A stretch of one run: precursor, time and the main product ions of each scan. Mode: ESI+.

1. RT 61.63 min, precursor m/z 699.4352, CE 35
(251.185 0.042),
(333.353 0.093),
(351.350 0.044),
(369.288 1.000),
(681.399 0.108)

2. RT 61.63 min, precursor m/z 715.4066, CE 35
(227.090 0.051),
(267.084 0.360),
(268.118 0.050),
(349.237 0.147),
(367.216 0.268),
(368.207 0.063),
(385.110 1.000),
(386.090 0.258),
(597.038 0.091),
(679.106 0.046),
(680.234 0.043),
(697.246 0.098),
(698.343 0.075)

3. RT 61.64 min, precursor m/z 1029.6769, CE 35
(503.098 0.206),
(542.085 0.730),
(632.059 0.340),
(698.980 0.440),
(799.370 0.351),
(905.876 0.197),
(972.492 0.470),
(985.666 0.603),
(1003.186 1.000),
(1011.446 0.525)

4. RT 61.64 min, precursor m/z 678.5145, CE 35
(497.661 1.000),
(498.275 0.425)

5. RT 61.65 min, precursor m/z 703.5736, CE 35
(336.704 0.073),
(373.344 0.167),
(374.158 1.000),
(422.979 0.107),
(536.244 0.218),
(542.321 0.245),
(563.623 0.101),
(658.330 0.091),
(661.422 0.122),
(685.465 0.647),
(686.137 0.558),
(686.987 0.204)

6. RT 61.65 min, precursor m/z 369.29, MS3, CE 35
(211.132 0.239),
(223.019 0.087),
(239.071 0.031),
(251.134 0.858),
(268.905 0.085),
(315.299 0.033),
(333.249 1.000),
(351.193 0.945)

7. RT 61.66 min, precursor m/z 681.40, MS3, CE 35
(223.194 0.036),
(251.271 0.060),
(268.589 0.034),
(333.289 0.083),
(351.292 0.173),
(369.374 1.000),
(581.276 0.039),
(663.381 0.269),
(664.258 0.071)

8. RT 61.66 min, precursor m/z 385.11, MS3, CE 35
(227.131 0.032),
(267.055 1.000),
(349.284 0.241),
(366.582 0.031),
(367.187 0.603)

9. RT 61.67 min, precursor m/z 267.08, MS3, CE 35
(164.702 0.081),
(178.823 0.088),
(185.996 0.088),
(191.037 0.135),
(201.059 0.821),
(202.952 0.069),
(210.971 1.000),
(221.104 0.080),
(223.100 0.604),
(228.936 0.397),
(237.174 0.372),
(245.066 0.067),
(247.026 0.242),
(249.084 0.965)

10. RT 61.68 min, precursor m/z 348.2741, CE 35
(155.023 0.168),
(172.859 1.000),
(194.996 0.084),
(212.970 0.976),
(295.193 0.448),
(312.036 0.049),
(313.076 0.568),
(330.053 0.049)

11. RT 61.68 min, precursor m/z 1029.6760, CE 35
(502.474 0.475),
(522.021 0.361),
(607.654 0.806),
(699.211 0.520),
(717.794 0.247),
(993.649 0.294),
(1011.814 1.000)

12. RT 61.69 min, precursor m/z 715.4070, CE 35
(226.954 0.039),
(267.042 0.515),
(268.112 0.078),
(349.263 0.171),
(367.107 0.269),
(368.058 0.045),
(385.084 1.000),
(386.154 0.204),
(579.077 0.032),
(597.124 0.086),
(679.175 0.048),
(680.249 0.041),
(697.274 0.117),
(698.211 0.046)

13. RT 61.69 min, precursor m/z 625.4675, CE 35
(295.166 0.078),
(435.405 0.054),
(460.277 0.051),
(461.548 0.036),
(475.446 0.049),
(477.380 0.047),
(489.328 0.042),
(493.320 0.047),
(507.365 0.097),
(525.236 0.031),
(571.486 0.155),
(589.444 0.849),
(606.789 0.184),
(607.411 1.000)

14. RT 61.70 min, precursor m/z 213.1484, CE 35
(195.030 1.000)

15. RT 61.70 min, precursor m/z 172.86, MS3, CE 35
(137.632 0.671),
(154.960 1.000)

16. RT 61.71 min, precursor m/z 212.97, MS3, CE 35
(195.082 1.000)

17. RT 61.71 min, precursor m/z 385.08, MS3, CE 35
(267.159 1.000),
(349.271 0.158),
(367.261 0.308)

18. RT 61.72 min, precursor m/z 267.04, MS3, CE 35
(165.010 0.071),
(178.949 0.051),
(191.031 0.072),
(193.101 0.103),
(200.947 0.355),
(210.990 1.000),
(219.034 0.192),
(221.051 0.172),
(223.133 0.511),
(228.867 0.390),
(237.097 0.173),
(240.944 0.053),
(247.109 0.313),
(249.068 0.694)

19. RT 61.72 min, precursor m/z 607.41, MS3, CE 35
(293.268 0.042),
(295.353 0.042),
(401.472 0.067),
(417.320 0.054),
(421.483 0.066),
(459.370 0.052),
(463.577 0.079),
(471.377 0.035),
(475.604 0.075),
(477.389 0.047),
(493.321 0.091),
(553.584 0.161),
(571.553 0.491),
(589.448 1.000)

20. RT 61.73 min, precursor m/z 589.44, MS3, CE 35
(241.021 0.048),
(271.363 0.044),
(419.440 0.056),
(437.545 0.059),
(445.595 0.046),
(455.739 0.053),
(459.461 0.187),
(463.704 0.068),
(473.544 0.083),
(475.455 0.265),
(477.544 0.052),
(517.563 0.070),
(553.463 0.180),
(571.574 1.000)

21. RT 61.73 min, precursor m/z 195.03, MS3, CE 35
(81.006 0.058),
(84.985 0.069),
(98.861 0.032),
(111.047 0.045),
(133.182 0.090),
(135.120 0.417),
(149.088 0.884),
(159.094 0.634),
(177.063 1.000)

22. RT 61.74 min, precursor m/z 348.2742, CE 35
(154.966 0.062),
(172.868 0.367),
(195.075 0.084),
(212.881 1.000),
(295.143 0.268),
(313.131 0.207)

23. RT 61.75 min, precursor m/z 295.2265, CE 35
(259.239 0.032),
(277.193 1.000)

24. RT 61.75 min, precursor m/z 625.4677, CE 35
(295.320 0.050),
(435.493 0.041),
(477.385 0.039),
(489.533 0.033),
(493.531 0.041),
(507.280 0.071),
(553.386 0.036),
(571.531 0.125),
(589.476 0.617),
(607.381 1.000)

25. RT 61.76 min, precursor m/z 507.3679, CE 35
(277.248 0.056),
(295.252 0.153),
(325.305 0.056),
(373.426 0.037),
(435.340 0.058),
(453.489 0.065),
(461.534 0.037),
(471.400 0.255),
(489.462 1.000)

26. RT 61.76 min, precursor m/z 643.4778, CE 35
(295.286 0.149),
(311.125 0.170),
(368.860 0.180),
(481.297 0.137),
(589.429 0.936),
(605.498 0.666),
(607.320 0.213),
(611.080 0.085),
(624.616 0.092),
(625.617 1.000)

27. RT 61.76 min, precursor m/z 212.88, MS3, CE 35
(96.588 0.267),
(194.821 1.000)

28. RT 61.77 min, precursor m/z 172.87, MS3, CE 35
(155.162 1.000)

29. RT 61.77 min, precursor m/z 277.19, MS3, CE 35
(135.078 0.173),
(149.067 0.311),
(163.073 0.190),
(165.101 0.419),
(175.022 0.118),
(193.205 0.156),
(207.147 0.260),
(217.235 0.121),
(221.239 0.167),
(231.124 0.189),
(235.244 0.120),
(241.241 0.512),
(249.230 0.136),
(259.181 1.000)

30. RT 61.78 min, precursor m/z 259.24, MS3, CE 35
(90.810 0.074),
(118.987 0.069),
(139.075 0.091),
(145.076 0.169),
(159.096 0.068),
(161.236 0.087),
(171.071 0.129),
(173.203 0.106),
(175.057 0.352),
(176.935 0.066),
(185.199 0.054),
(189.093 0.095),
(231.261 0.277),
(241.271 1.000)

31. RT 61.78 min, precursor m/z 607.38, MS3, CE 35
(295.280 0.047),
(417.266 0.038),
(445.424 0.046),
(457.418 0.087),
(459.328 0.084),
(461.373 0.043),
(463.326 0.093),
(473.342 0.036),
(475.520 0.140),
(477.454 0.129),
(535.713 0.048),
(553.590 0.129),
(571.418 0.532),
(589.548 1.000)

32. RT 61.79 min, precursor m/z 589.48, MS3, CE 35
(355.539 0.065),
(387.299 0.094),
(423.503 0.063),
(433.075 0.048),
(439.365 0.078),
(441.507 0.231),
(445.520 0.130),
(455.544 0.083),
(459.327 0.076),
(473.416 0.071),
(475.471 0.128),
(535.540 0.124),
(553.508 0.407),
(571.544 1.000)

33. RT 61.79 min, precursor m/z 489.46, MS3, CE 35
(341.411 0.036),
(355.309 0.049),
(373.392 0.082),
(391.355 0.038),
(417.419 0.055),
(435.497 0.146),
(453.393 0.372),
(471.426 1.000)

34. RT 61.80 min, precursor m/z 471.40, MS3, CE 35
(329.578 0.043),
(341.362 0.042),
(355.486 0.051),
(373.214 0.048),
(417.470 0.091),
(435.483 0.526),
(453.423 1.000)

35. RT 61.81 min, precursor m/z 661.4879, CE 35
(237.001 0.232),
(242.025 0.163),
(593.591 1.000),
(628.886 0.300),
(631.582 0.363),
(643.307 0.959)

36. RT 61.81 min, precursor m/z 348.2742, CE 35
(172.830 0.134),
(195.000 0.096),
(212.870 1.000),
(295.167 0.182),
(312.356 0.050),
(313.078 0.146)

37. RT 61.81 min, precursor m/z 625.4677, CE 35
(295.271 0.048),
(435.375 0.037),
(475.352 0.058),
(477.474 0.049),
(489.498 0.069),
(493.442 0.055),
(507.340 0.046),
(571.558 0.174),
(589.461 0.783),
(606.770 0.120),
(607.411 1.000)

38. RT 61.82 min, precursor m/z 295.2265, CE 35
(259.226 0.034),
(277.187 1.000)

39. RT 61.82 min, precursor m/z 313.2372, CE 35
(295.151 1.000)

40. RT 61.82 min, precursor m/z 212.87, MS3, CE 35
(195.202 1.000)

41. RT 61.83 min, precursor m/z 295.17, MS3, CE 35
(165.075 0.036),
(176.923 0.032),
(259.076 0.042),
(277.159 1.000)

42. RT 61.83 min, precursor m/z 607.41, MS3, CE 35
(423.427 0.034),
(441.484 0.038),
(457.482 0.058),
(459.335 0.057),
(463.555 0.081),
(475.426 0.143),
(477.372 0.097),
(489.370 0.033),
(493.250 0.057),
(553.475 0.111),
(571.573 0.453),
(589.410 1.000)

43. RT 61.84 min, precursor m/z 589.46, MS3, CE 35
(295.210 0.038),
(417.394 0.054),
(423.490 0.048),
(439.400 0.039),
(441.476 0.081),
(445.457 0.056),
(455.614 0.078),
(459.450 0.124),
(461.424 0.065),
(473.263 0.045),
(475.508 0.087),
(535.540 0.049),
(553.535 0.253),
(571.560 1.000)

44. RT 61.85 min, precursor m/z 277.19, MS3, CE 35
(135.080 0.161),
(147.017 0.114),
(149.098 0.233),
(151.131 0.078),
(161.043 0.128),
(163.153 0.170),
(165.097 0.399),
(175.095 0.126),
(179.141 0.097),
(207.091 0.166),
(221.162 0.193),
(231.182 0.156),
(241.251 0.419),
(259.200 1.000)

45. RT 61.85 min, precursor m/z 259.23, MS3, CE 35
(99.062 0.059),
(129.072 0.070),
(133.079 0.090),
(135.259 0.038),
(145.000 0.073),
(148.857 0.066),
(159.112 0.092),
(172.968 0.049),
(175.148 0.092),
(185.080 0.081),
(199.187 0.038),
(200.873 0.064),
(231.307 0.050),
(241.236 1.000)

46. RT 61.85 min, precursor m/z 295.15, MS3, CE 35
(259.249 0.038),
(277.233 1.000)

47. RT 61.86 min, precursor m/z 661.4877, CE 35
(338.261 0.310),
(351.430 0.277),
(369.715 0.628),
(434.326 0.300),
(562.056 0.672),
(572.610 1.000),
(643.466 0.525)

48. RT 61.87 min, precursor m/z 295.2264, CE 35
(259.304 0.032),
(277.196 1.000)

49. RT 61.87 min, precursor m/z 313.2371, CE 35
(295.122 1.000)

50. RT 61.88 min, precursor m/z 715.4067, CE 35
(267.039 0.759),
(349.310 0.159),
(367.188 0.370),
(384.377 0.175),
(385.147 1.000),
(478.151 0.235),
(560.207 0.096),
(578.248 0.167),
(596.139 0.494),
(597.230 0.149),
(678.266 0.142),
(679.261 0.078),
(696.218 0.245),
(697.241 0.200)

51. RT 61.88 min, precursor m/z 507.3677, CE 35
(277.308 0.054),
(295.197 0.133),
(325.275 0.054),
(377.410 0.032),
(393.388 0.041),
(435.467 0.068),
(453.359 0.067),
(471.379 0.224),
(489.402 1.000)

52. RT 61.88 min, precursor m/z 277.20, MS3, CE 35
(135.106 0.172),
(149.126 0.256),
(161.115 0.184),
(163.051 0.257),
(165.042 0.453),
(175.109 0.163),
(179.121 0.146),
(193.194 0.145),
(207.091 0.222),
(221.198 0.201),
(231.216 0.265),
(241.117 0.400),
(249.219 0.140),
(259.237 1.000)

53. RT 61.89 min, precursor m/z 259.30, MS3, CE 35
(110.649 0.064),
(147.028 0.228),
(157.058 0.175),
(161.099 0.076),
(163.091 0.042),
(170.992 0.072),
(175.187 0.604),
(185.001 0.203),
(189.088 0.231),
(191.200 0.051),
(231.212 0.094),
(241.324 1.000)

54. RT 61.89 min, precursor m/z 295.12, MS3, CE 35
(259.250 0.046),
(277.231 1.000)

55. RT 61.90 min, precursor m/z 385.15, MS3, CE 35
(267.089 1.000),
(349.322 0.097),
(367.202 0.269)

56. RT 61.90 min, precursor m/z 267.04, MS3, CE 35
(168.936 0.137),
(191.024 0.067),
(193.094 0.179),
(199.099 0.065),
(201.111 0.498),
(211.031 1.000),
(216.999 0.072),
(218.988 0.120),
(220.966 0.244),
(223.064 0.654),
(228.808 0.250),
(237.045 0.250),
(246.987 0.287),
(249.122 0.750)

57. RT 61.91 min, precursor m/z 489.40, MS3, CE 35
(341.317 0.070),
(355.398 0.061),
(359.331 0.055),
(373.317 0.065),
(375.405 0.042),
(417.453 0.039),
(435.392 0.173),
(453.417 0.381),
(461.443 0.035),
(471.405 1.000)

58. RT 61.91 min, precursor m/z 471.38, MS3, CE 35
(355.288 0.051),
(407.683 0.035),
(417.599 0.105),
(425.585 0.039),
(435.469 0.401),
(443.571 0.032),
(453.372 1.000)

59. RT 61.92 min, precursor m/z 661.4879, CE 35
(220.133 0.875),
(501.525 0.251),
(589.498 0.558),
(594.729 0.658),
(616.401 0.862),
(643.525 1.000),
(644.286 0.615)

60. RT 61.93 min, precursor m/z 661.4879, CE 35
(354.968 0.034),
(368.159 0.122),
(380.312 0.052),
(382.425 0.206),
(436.248 0.074),
(449.228 0.251),
(518.232 0.048),
(544.279 0.061),
(580.595 0.079),
(625.826 0.070),
(644.439 1.000),
(645.526 0.150)

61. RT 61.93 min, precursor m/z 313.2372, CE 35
(295.150 1.000)

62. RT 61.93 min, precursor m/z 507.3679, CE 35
(277.316 0.057),
(295.281 0.121),
(325.329 0.064),
(377.353 0.031),
(393.406 0.038),
(435.376 0.074),
(453.371 0.076),
(461.448 0.030),
(471.497 0.250),
(489.370 1.000)

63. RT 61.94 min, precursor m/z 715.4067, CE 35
(267.047 0.700),
(349.310 0.185),
(366.691 0.103),
(367.351 0.290),
(384.405 0.152),
(385.217 1.000),
(478.154 0.253),
(560.145 0.101),
(578.124 0.188),
(596.109 0.483),
(597.182 0.189),
(678.206 0.120),
(696.226 0.267),
(697.283 0.185)

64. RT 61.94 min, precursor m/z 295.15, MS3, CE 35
(161.213 0.034),
(178.999 0.034),
(259.261 0.061),
(277.196 1.000)

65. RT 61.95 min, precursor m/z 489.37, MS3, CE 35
(341.385 0.047),
(355.369 0.080),
(359.254 0.036),
(373.385 0.045),
(375.367 0.047),
(417.432 0.039),
(435.451 0.134),
(453.400 0.396),
(461.477 0.033),
(471.409 1.000)

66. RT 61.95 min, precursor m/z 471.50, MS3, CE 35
(213.145 0.035),
(341.381 0.068),
(355.302 0.078),
(417.401 0.089),
(425.481 0.036),
(435.362 0.464),
(453.370 1.000)

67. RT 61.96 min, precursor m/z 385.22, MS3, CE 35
(267.166 1.000),
(349.246 0.101),
(367.239 0.300)

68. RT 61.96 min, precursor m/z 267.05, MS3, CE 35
(164.915 0.077),
(191.014 0.056),
(193.013 0.059),
(195.003 0.061),
(199.001 0.059),
(201.014 0.296),
(210.957 1.000),
(219.068 0.108),
(220.983 0.250),
(223.093 0.573),
(228.857 0.268),
(237.119 0.152),
(247.055 0.297),
(249.121 0.639)

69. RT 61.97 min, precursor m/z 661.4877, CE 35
(295.327 0.451),
(351.098 0.191),
(370.126 0.267),
(495.543 0.663),
(505.062 0.851),
(513.309 0.143),
(531.341 0.275),
(562.109 0.219),
(579.268 0.375),
(590.370 0.604),
(619.907 0.292),
(625.941 1.000),
(627.279 0.509),
(644.831 0.724)

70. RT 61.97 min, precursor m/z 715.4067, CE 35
(267.157 0.597),
(349.207 0.197),
(367.332 0.272),
(384.320 0.178),
(385.138 1.000),
(478.201 0.187),
(560.201 0.055),
(578.161 0.135),
(596.107 0.389),
(597.074 0.153),
(678.238 0.107),
(679.232 0.071),
(696.224 0.193),
(697.333 0.223)

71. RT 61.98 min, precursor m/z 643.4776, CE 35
(349.368 0.158),
(351.077 0.240),
(369.035 0.284),
(425.344 0.464),
(429.394 0.147),
(513.414 0.182),
(530.504 0.563),
(555.833 0.496),
(560.629 0.307),
(615.598 0.170),
(625.277 1.000),
(626.449 0.860)

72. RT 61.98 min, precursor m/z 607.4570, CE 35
(277.256 0.045),
(293.309 0.034),
(295.319 0.052),
(463.404 0.148),
(473.441 0.035),
(475.407 0.057),
(477.418 0.050),
(489.466 0.074),
(507.325 0.042),
(553.438 0.093),
(571.562 0.337),
(589.502 1.000)

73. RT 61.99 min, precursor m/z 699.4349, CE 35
(251.146 0.056),
(333.223 0.114),
(351.247 0.057),
(369.261 1.000),
(681.414 0.098)

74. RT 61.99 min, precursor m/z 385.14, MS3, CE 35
(267.164 1.000),
(349.258 0.101),
(367.134 0.304)

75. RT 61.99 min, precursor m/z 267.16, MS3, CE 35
(139.054 0.045),
(164.872 0.045),
(181.053 0.048),
(192.829 0.137),
(199.154 0.052),
(201.011 0.209),
(211.081 1.000),
(219.016 0.149),
(221.012 0.151),
(223.149 0.363),
(228.964 0.156),
(237.074 0.125),
(247.127 0.293),
(249.030 0.458)

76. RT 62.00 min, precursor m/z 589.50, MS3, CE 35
(277.057 0.032),
(401.573 0.040),
(417.338 0.047),
(419.340 0.050),
(439.454 0.032),
(447.186 0.034),
(455.482 0.081),
(457.349 0.042),
(459.450 0.088),
(473.519 0.067),
(475.545 0.123),
(535.622 0.077),
(553.411 0.220),
(571.430 1.000)

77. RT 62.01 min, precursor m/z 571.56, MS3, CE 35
(239.120 0.059),
(251.298 0.094),
(315.101 0.077),
(328.085 0.055),
(342.998 0.066),
(365.876 0.062),
(405.454 0.065),
(445.419 0.151),
(455.307 0.157),
(457.100 0.150),
(487.470 0.057),
(517.728 0.083),
(535.466 0.260),
(553.460 1.000)

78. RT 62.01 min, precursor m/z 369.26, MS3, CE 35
(211.077 0.044),
(223.121 0.150),
(239.160 0.032),
(241.006 0.031),
(251.108 1.000),
(268.954 0.050),
(333.294 0.875),
(350.637 0.109),
(351.272 0.969)

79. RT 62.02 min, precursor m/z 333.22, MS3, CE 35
(166.996 0.198),
(180.899 0.316),
(191.033 0.147),
(205.179 0.322),
(207.131 0.182),
(219.094 0.458),
(220.959 0.198),
(237.124 0.153),
(249.406 0.152),
(262.299 0.301),
(277.315 0.282),
(297.098 0.219),
(303.308 0.159),
(315.256 1.000)

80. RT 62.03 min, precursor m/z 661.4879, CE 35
(333.073 0.234),
(368.400 0.567),
(369.054 0.312),
(421.470 0.107),
(472.660 0.254),
(489.441 0.127),
(502.545 0.277),
(572.393 0.324),
(604.662 0.148),
(626.532 0.451),
(642.408 0.681),
(644.343 1.000),
(645.277 0.213)

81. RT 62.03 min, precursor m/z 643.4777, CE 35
(244.247 0.374),
(349.272 0.151),
(385.055 0.144),
(387.368 0.333),
(471.352 0.223),
(525.309 0.049),
(562.942 0.059),
(571.381 0.154),
(589.039 0.415),
(607.471 1.000),
(611.224 0.113),
(625.362 0.870)

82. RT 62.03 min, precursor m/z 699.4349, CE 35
(251.240 0.048),
(333.329 0.097),
(351.365 0.052),
(369.260 1.000),
(581.305 0.031),
(681.382 0.085)

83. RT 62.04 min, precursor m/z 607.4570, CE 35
(277.281 0.032),
(295.274 0.048),
(401.430 0.033),
(459.435 0.054),
(463.381 0.137),
(475.434 0.077),
(477.410 0.058),
(489.372 0.087),
(507.336 0.035),
(553.443 0.110),
(571.536 0.363),
(589.441 1.000)

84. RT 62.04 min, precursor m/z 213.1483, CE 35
(195.034 1.000)

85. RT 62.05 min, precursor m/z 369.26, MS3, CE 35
(211.130 0.047),
(223.181 0.142),
(240.771 0.034),
(251.105 0.909),
(269.061 0.065),
(333.271 0.915),
(351.205 1.000)

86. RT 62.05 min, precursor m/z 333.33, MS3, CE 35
(167.083 0.334),
(193.159 0.538),
(205.113 0.309),
(206.971 0.408),
(219.136 0.474),
(231.268 0.379),
(249.421 0.300),
(250.977 0.364),
(259.111 0.397),
(263.170 0.996),
(287.286 0.539),
(291.148 0.288),
(297.328 0.443),
(315.197 1.000)

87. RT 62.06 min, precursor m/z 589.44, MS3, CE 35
(403.455 0.051),
(417.311 0.041),
(421.148 0.031),
(441.181 0.059),
(445.522 0.035),
(461.374 0.038),
(473.528 0.056),
(475.404 0.115),
(489.563 0.036),
(517.632 0.033),
(535.614 0.071),
(543.654 0.037),
(553.558 0.199),
(571.564 1.000)

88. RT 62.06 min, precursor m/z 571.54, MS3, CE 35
(383.455 0.074),
(385.500 0.062),
(403.754 0.066),
(411.646 0.080),
(415.451 0.045),
(429.485 0.050),
(437.510 0.079),
(441.592 0.104),
(443.564 0.048),
(455.498 0.140),
(459.454 0.126),
(517.586 0.172),
(535.481 0.234),
(553.454 1.000)

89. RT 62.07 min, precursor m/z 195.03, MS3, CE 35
(81.003 0.037),
(94.987 0.064),
(98.933 0.053),
(130.981 0.057),
(133.028 0.171),
(135.075 0.213),
(149.084 0.493),
(159.115 0.387),
(177.141 1.000)

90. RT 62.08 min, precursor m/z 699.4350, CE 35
(251.102 0.045),
(333.215 0.107),
(351.234 0.067),
(369.238 1.000),
(681.430 0.083)

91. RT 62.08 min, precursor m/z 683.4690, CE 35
(235.156 0.035),
(317.195 0.123),
(335.309 0.305),
(353.281 1.000),
(370.861 0.081),
(447.454 0.034),
(547.346 0.042),
(565.275 0.344),
(647.458 0.170),
(665.396 0.355)

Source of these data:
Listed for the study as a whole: food metagenome, blank sample
Mass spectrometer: LTQ-FT (Thermo Fisher Scientific)
Sample: organism: food metagenome; food: Bread
Project: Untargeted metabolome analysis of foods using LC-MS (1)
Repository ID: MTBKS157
